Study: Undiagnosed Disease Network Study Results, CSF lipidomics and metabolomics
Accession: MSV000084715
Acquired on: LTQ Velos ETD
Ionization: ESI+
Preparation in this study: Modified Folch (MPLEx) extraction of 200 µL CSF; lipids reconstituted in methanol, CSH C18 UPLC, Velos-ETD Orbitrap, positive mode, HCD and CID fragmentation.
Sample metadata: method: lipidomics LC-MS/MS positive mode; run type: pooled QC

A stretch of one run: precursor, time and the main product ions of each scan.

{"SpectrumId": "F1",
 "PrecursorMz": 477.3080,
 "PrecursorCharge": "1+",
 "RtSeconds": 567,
 "ms2": [[250.1223,18],[267.1981,64],[283.2906,19],[301.2511,12],[417.2455,26],[418.2288,28],[419.1676,19],[435.4699,12],[441.3950,24],[444.2807,69],[445.3478,100],[459.3885,59],[460.3851,67],[477.3098,63]]}

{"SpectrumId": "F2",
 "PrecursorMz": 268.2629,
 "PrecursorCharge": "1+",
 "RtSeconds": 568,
 "ms2": [[100.0577,15],[109.1381,5],[128.1595,11],[153.1714,8],[167.9998,6],[178.1559,13],[183.1136,10],[184.2349,24],[186.2227,9],[198.1853,14],[209.2589,33],[212.1881,12],[250.0785,60],[251.1757,100]]}

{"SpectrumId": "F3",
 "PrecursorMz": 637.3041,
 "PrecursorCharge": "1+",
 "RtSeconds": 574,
 "ms2": [[147.1172,1],[260.9928,1],[320.2267,1],[337.0240,3],[356.2034,4],[363.1721,1],[393.0869,12],[394.0902,1],[413.0547,1],[449.1494,2],[469.1186,1],[525.1812,2],[581.2432,4],[637.3062,100]]}

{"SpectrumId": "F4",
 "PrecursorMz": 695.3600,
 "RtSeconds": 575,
 "ms2": [[178.0228,3],[184.0732,100],[185.0769,9],[215.2722,2],[270.1622,3],[302.9949,3],[304.2601,32],[413.2750,4],[414.1603,27],[414.2705,6],[437.3113,3],[491.4976,3],[648.1207,3],[664.4856,3]]}

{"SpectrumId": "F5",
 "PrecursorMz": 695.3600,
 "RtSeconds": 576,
 "ms2": [[184.0750,23],[185.0916,3],[413.3518,22],[414.2238,100],[572.0240,2],[610.2994,3],[621.4780,4],[634.7772,3],[635.4867,6],[637.2301,8],[639.3279,6],[659.3490,3],[677.5112,11],[684.4931,2]]}

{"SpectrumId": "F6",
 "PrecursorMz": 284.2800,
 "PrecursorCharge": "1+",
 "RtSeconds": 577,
 "ms2": [[114.0990,2],[128.0994,2],[150.1296,3],[164.2010,3],[178.1924,3],[185.2103,3],[199.1891,3],[213.1790,4],[248.2738,56],[249.2304,8],[266.2695,100],[267.2503,17]]}

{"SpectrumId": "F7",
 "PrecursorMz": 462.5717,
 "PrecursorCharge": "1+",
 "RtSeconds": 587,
 "ms2": [[143.1097,36],[145.0562,88],[146.0361,4],[162.1501,3],[304.2620,2],[430.5291,62],[444.5403,19],[445.5181,100]]}

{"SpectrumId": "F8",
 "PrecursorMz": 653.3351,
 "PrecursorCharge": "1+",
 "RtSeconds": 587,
 "ms2": [[147.1168,3],[181.0260,23],[267.1508,3],[329.0968,4],[353.1877,3],[369.1824,100],[391.1071,2],[409.0632,4],[447.1693,31],[541.1577,14],[597.2178,25],[621.3098,6]]}

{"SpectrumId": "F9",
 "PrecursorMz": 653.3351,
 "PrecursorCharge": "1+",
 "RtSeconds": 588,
 "ms2": [[369.1812,100],[369.8401,2],[447.1719,28],[541.1950,3],[597.2414,40],[621.3386,3]]}

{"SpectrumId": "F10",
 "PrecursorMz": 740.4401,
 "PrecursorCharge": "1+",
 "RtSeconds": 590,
 "ms2": [[181.0261,5],[184.0734,14],[216.1236,3],[243.2903,3],[369.1825,100],[447.1693,29],[526.4741,2],[597.2753,2],[621.3071,5],[653.3326,6]]}

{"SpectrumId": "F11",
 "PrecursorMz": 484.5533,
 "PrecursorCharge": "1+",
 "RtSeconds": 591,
 "ms2": [[335.2481,72],[418.6945,43],[424.1725,54],[466.4680,65],[467.3697,100]]}

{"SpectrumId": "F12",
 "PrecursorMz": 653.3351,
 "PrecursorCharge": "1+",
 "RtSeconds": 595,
 "ms2": [[369.1730,100],[447.1517,26],[597.2965,20],[621.3299,3]]}
